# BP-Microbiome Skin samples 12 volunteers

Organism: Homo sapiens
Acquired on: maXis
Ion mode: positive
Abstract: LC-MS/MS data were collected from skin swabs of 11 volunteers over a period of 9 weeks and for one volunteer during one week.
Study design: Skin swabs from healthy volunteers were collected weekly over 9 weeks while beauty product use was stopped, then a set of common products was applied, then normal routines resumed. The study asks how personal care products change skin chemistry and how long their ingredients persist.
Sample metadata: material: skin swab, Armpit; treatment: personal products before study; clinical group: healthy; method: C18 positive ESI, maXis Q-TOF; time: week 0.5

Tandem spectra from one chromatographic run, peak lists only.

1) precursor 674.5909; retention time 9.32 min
97.1006 (447), 173.1559 (455), 227.2486 (455), 281.2448 (934), 282.2524 (999), 402.7607 (471), 459.7668 (471), 665.9816 (641), 672.4971 (544), 674.5958 (666)

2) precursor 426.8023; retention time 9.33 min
90.9778 (999), 162.9415 (512), 165.1286 (430), 184.9356 (455), 190.0338 (422), 216.9189 (422), 242.8914 (447), 310.8452 (528), 398.2333 (471), 399.2218 (471)

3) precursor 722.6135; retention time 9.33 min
101.0800 (571), 109.0999 (409), 117.0923 (597), 216.9243 (396), 227.2007 (649), 241.2142 (999), 255.2301 (519), 262.2033 (422), 320.8510 (409), 604.3892 (435)

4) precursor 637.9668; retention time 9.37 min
115.1127 (344), 173.1556 (420), 175.1314 (245), 270.2148 (353), 328.2723 (270), 513.8766 (213), 627.9714 (220), 628.4796 (232), 635.5231 (375), 637.9688 (999)

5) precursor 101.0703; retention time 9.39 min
100.9064 (323), 101.0704 (999)

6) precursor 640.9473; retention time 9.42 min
115.1137 (445), 214.1536 (445), 238.8994 (384), 244.1639 (445), 301.2122 (457), 488.8104 (439), 524.7635 (414), 637.9803 (999), 638.4665 (829), 638.7839 (536)

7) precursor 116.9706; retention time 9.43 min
116.1072 (999), 116.9700 (693)

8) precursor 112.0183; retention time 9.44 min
100.0117 (999), 101.0086 (773), 110.0156 (868)

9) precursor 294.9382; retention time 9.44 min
80.9450 (440), 85.0011 (403), 90.9759 (627), 158.9635 (527), 226.9513 (999), 227.9626 (267), 237.0101 (348), 249.9410 (341), 252.8787 (261), 277.0547 (329)

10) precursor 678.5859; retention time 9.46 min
90.9749 (134), 255.2321 (999), 256.2340 (348), 256.8519 (143), 259.1702 (140), 343.1999 (186), 435.2602 (161), 509.1690 (143), 540.3462 (152), 678.5884 (136)

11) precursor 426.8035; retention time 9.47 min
135.0033 (896), 158.9819 (723), 210.9115 (999), 212.0511 (810), 234.9334 (827), 244.8496 (844), 258.8854 (775), 342.7655 (913), 357.2509 (775), 388.7928 (964)

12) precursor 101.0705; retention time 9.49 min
83.4430 (396), 101.0714 (999)

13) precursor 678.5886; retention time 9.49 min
184.8871 (292), 208.8960 (253), 227.1948 (239), 227.2260 (194), 241.2194 (340), 245.1118 (180), 255.2330 (999), 669.4905 (174), 676.5766 (225), 678.5855 (410)

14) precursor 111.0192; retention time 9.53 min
74.9366 (628), 92.9441 (428), 100.0115 (928), 109.0189 (999)

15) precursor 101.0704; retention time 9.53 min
100.0771 (342), 101.0708 (999)

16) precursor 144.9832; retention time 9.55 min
101.0700 (179), 103.9560 (139), 121.9684 (999), 123.9665 (99), 131.9592 (152), 144.9804 (522)

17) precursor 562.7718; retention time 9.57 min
117.1095 (411), 148.9849 (362), 158.9593 (552), 226.9506 (619), 227.2066 (374), 255.2288 (999), 280.8960 (380), 344.7926 (405), 534.8333 (355), 560.5050 (331)

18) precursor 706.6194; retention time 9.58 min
109.9719 (170), 141.1632 (172), 185.1143 (172), 229.1528 (190), 277.8462 (164), 283.2658 (999), 319.0612 (196), 320.2306 (159), 703.7961 (164), 706.6202 (305)

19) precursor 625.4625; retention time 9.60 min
96.9204 (107), 183.0936 (107), 217.0944 (119), 226.9480 (103), 373.2943 (109), 425.3300 (113), 480.7335 (111), 574.5010 (111), 623.5341 (134), 625.4649 (999)

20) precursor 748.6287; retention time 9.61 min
207.2039 (398), 208.1379 (385), 238.0054 (459), 253.2171 (682), 268.2367 (419), 281.2446 (999), 282.2493 (446), 369.9105 (540), 567.6932 (452), 746.0585 (432)

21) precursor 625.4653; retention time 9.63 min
90.9747 (651), 184.8840 (763), 209.9428 (707), 216.9186 (696), 253.1754 (618), 307.2548 (707), 443.9749 (763), 495.3440 (629), 622.9537 (707), 625.4636 (999)

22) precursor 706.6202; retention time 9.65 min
175.1338 (217), 217.1261 (232), 243.1795 (257), 255.2335 (543), 269.2420 (371), 283.2639 (999), 284.2697 (371), 704.2325 (241), 704.6006 (223), 706.6184 (664)

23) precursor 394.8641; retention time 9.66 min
90.9774 (469), 92.9747 (415), 121.9911 (361), 158.9642 (700), 158.9845 (415), 184.8895 (738), 226.9548 (999), 264.8493 (308), 322.2486 (330), 393.2952 (477)

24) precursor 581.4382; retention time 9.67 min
220.9751 (153), 227.2051 (175), 244.8409 (164), 306.9833 (172), 355.1646 (169), 380.7830 (166), 415.0370 (210), 525.2587 (158), 539.4128 (185), 581.4370 (999)

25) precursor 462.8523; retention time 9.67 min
90.9756 (829), 158.9603 (713), 160.9732 (465), 184.8923 (364), 199.8420 (449), 226.9511 (999), 296.8662 (364), 299.1655 (565), 358.7590 (372), 441.3279 (651)

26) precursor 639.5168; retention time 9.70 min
96.9223 (518), 158.9715 (526), 168.0405 (482), 190.9049 (553), 227.9589 (500), 426.8929 (624), 474.2951 (553), 553.6888 (500), 636.5206 (963), 639.5177 (999)

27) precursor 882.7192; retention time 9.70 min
145.1235 (999), 145.1563 (407), 181.9493 (346), 217.1771 (607), 243.1203 (377), 342.7684 (387), 377.3995 (381), 650.5163 (361), 841.5383 (442), 866.7090 (326)

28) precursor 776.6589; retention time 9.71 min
166.1275 (456), 177.1149 (456), 218.9228 (537), 281.2588 (550), 281.9127 (409), 295.2649 (644), 309.2796 (999), 331.2078 (442), 761.5253 (456), 776.6694 (550)

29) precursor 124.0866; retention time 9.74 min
105.9561 (51), 124.0867 (999)

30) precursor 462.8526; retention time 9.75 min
85.1016 (404), 90.9765 (521), 118.0837 (411), 158.9647 (793), 183.2064 (448), 184.8866 (999), 226.9539 (918), 326.8792 (441), 350.7997 (426), 443.1810 (426)

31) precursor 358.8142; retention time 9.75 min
105.0331 (547), 162.9057 (426), 184.8882 (339), 185.8962 (374), 188.9716 (478), 190.9027 (999), 208.9069 (348), 225.0150 (478), 314.7603 (374), 357.1936 (391)

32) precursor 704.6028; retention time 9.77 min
185.1326 (746), 232.9078 (520), 255.2608 (588), 269.2443 (705), 281.2502 (999), 282.2493 (547), 410.7624 (684), 420.7866 (588), 502.6084 (554), 704.6000 (650)

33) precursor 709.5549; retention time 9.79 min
90.9748 (188), 206.8923 (246), 215.1423 (193), 216.9335 (173), 284.2694 (176), 290.8312 (185), 404.9300 (167), 476.3200 (272), 504.6662 (188), 709.5522 (999)

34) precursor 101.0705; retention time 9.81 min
101.0686 (999)

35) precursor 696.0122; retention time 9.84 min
115.1130 (999), 117.0930 (612), 140.0739 (630), 173.1523 (837), 226.9532 (594), 298.7359 (630), 302.3753 (621), 329.1963 (603), 687.4855 (702), 693.5655 (630)

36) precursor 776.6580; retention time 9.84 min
141.0922 (228), 181.0765 (231), 215.1482 (238), 216.9247 (224), 255.2338 (266), 267.8668 (287), 281.2462 (999), 430.2478 (228), 466.8141 (270), 642.7276 (242)

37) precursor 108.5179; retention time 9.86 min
104.3600 (999)

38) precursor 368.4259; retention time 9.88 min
90.9727 (172), 168.0378 (185), 184.8935 (636), 185.8853 (149), 207.1177 (201), 216.9230 (221), 252.8773 (178), 308.1890 (152), 320.8596 (422), 368.4234 (999)

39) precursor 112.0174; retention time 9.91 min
87.9978 (500), 89.0040 (662), 92.9478 (599), 97.0828 (350), 97.9545 (574), 98.0056 (450), 100.0117 (824), 101.0099 (999), 106.0134 (899), 110.0111 (387)

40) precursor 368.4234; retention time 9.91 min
184.8869 (135), 186.8858 (130), 197.1306 (130), 203.1205 (110), 226.9516 (112), 252.8781 (94), 254.8830 (146), 305.9180 (112), 326.1298 (148), 368.4271 (999)

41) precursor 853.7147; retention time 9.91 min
218.9140 (449), 226.9515 (999), 255.2259 (429), 430.9153 (630), 431.9104 (442), 524.8115 (449), 621.4360 (442), 725.5454 (442), 742.6029 (416), 853.7145 (691)

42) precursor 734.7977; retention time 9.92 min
158.9629 (896), 166.0903 (525), 226.9519 (999), 243.9393 (488), 306.8923 (496), 362.9350 (503), 430.9093 (896), 466.8262 (459), 722.3414 (481), 727.5441 (710)

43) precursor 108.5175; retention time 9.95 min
83.0112 (103), 89.0050 (103), 89.9515 (98), 90.9467 (74), 95.0291 (74), 97.0076 (182), 98.0131 (999), 98.9645 (100), 100.0154 (94), 104.0130 (90)

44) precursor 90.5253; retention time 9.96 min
76.9304 (68), 79.0173 (318), 88.0227 (999), 89.0040 (63)

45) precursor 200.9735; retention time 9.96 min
115.9668 (534), 143.9571 (488), 155.9698 (775), 158.9600 (697), 159.9431 (472), 159.9663 (511), 160.9882 (480), 161.9687 (674), 176.9716 (999), 179.9821 (751)

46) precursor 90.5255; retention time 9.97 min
79.0169 (559), 79.0954 (26), 88.0225 (999), 89.0210 (134)

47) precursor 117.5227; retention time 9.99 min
82.0144 (985), 96.0086 (807), 98.9606 (369), 99.0120 (752), 99.9459 (616), 100.0234 (410), 108.0166 (999), 111.0186 (821), 114.9568 (712), 115.9677 (807)

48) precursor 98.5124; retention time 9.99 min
77.9996 (93), 79.0161 (55), 87.0040 (752), 87.0648 (49), 88.0043 (156), 88.0235 (366), 90.0178 (50), 95.0099 (108), 96.0084 (999), 96.9576 (56)

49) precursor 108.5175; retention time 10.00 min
86.0054 (396), 87.0028 (999), 90.9464 (513), 95.0114 (179), 96.0092 (621), 98.0140 (557), 99.0139 (109), 104.0150 (95), 105.0153 (159), 107.0124 (102)

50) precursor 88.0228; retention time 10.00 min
74.9383 (504), 79.0159 (709), 86.0053 (999), 88.0236 (623)

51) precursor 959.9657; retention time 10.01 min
192.0036 (254), 246.8637 (291), 282.8850 (205), 780.5421 (217), 791.5330 (229), 863.5609 (233), 867.9595 (270), 877.4086 (311), 941.2237 (303), 959.9672 (999)
